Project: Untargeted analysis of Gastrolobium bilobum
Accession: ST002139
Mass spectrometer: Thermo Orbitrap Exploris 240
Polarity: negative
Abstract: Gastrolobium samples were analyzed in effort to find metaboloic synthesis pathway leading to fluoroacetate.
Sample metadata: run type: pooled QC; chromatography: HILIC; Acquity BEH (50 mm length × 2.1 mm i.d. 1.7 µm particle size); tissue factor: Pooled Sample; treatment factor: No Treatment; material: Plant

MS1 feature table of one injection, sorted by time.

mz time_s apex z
227.0605 35 8.2e4 -
260.0141 35 4.5e4 -
53.1234 35 4.1e4 -
478.0847 35 3.1e4 -
240.0361 36 2.0e5 -
53.0120 36 2.0e5 -
160.0889 36 1.1e5 -
272.0388 36 7.8e4 -
250.0569 36 6.0e4 -
546.0948 36 4.4e4 -
188.0928 36 4.3e4 -
653.1719 36 3.4e4 -
286.9865 36 3.5e5 1
327.9892 36 7.5e4 -
513.0805 36 7.4e4 -
91.0099 36 5.4e4 -
312.8362 36 4.1e4 -
294.0208 36 3.8e4 -
209.0431 36 1.6e5 -
177.0404 36 1.0e5 -
169.0507 36 3.8e4 -
341.0304 36 3.1e4 -
591.0970 36 2.9e4 -
227.0565 36 1.1e5 -
325.0929 36 9.1e4 -
281.0627 36 5.4e4 -
225.0172 36 5.3e4 -
623.0343 36 5.1e4 -
561.0650 36 4.8e4 -
277.0307 36 3.2e4 -
202.0727 36 3.2e4 -
261.0072 37 1.6e5 -
213.0170 37 8.8e4 -
339.1297 37 7.6e4 -
562.0814 37 7.1e4 -
463.1246 37 5.8e4 -
233.0667 37 4.9e4 -
392.0839 37 3.8e4 -
223.0461 37 8.1e4 -
257.9838 37 4.3e4 -
362.1095 37 3.4e4 -
390.8704 37 3.2e4 -
203.9368 37 3.0e4 -
291.0334 37 1.3e5 -
147.0663 37 5.6e4 -
302.0100 37 5.2e4 -
328.8102 37 4.2e4 -
153.8686 37 4.1e4 -
215.0143 37 3.7e4 -
246.9915 37 3.4e4 -
91.0001 38 2.3e5 -
215.0925 38 7.8e4 -
244.0045 38 6.1e4 -
375.0908 38 4.1e4 -
229.0697 38 4.1e4 -
357.0979 38 1.8e5 -
173.0456 38 1.1e5 -
246.0595 38 8.5e4 -
389.1353 38 8.3e4 1
213.8799 38 4.8e4 -
311.0984 38 4.2e4 -
272.9709 38 3.9e4 -
609.1455 38 3.4e4 -
262.0086 38 3.3e4 -
309.0828 38 3.0e4 -
91.0085 38 9.9e4 -
358.1010 38 7.3e4 -
323.0623 38 6.2e4 -
228.9659 38 3.9e4 -
337.1142 38 3.7e4 -
332.0612 38 3.3e4 -
338.0663 38 3.0e4 -
231.9865 38 2.9e4 -
216.0125 38 1.4e5 -
199.0225 38 6.9e4 -
271.9631 38 6.4e4 -
231.9604 38 6.3e4 -
68.0016 38 3.4e4 -
145.9236 39 4.0e5 -
512.2038 39 7.6e4 1
449.1502 39 4.6e4 -
274.0545 39 3.5e4 -
289.0363 39 3.4e4 -
277.0668 39 3.2e4 -
206.0670 39 4.2e5 1
275.0708 39 6.0e4 -
448.1099 39 5.5e4 -
447.1869 39 3.4e4 -
116.9285 39 3.8e5 -
99.0087 39 5.9e4 -
130.0510 39 4.2e4 -
385.1142 39 1.0e5 1
196.0382 39 8.1e4 -
263.0022 39 7.1e4 -
322.9865 39 4.1e4 -
212.0048 40 6.4e4 -
120.0316 40 4.6e4 -
93.0206 40 4.0e4 -
119.9244 40 2.9e4 -
197.9632 40 9.1e4 -
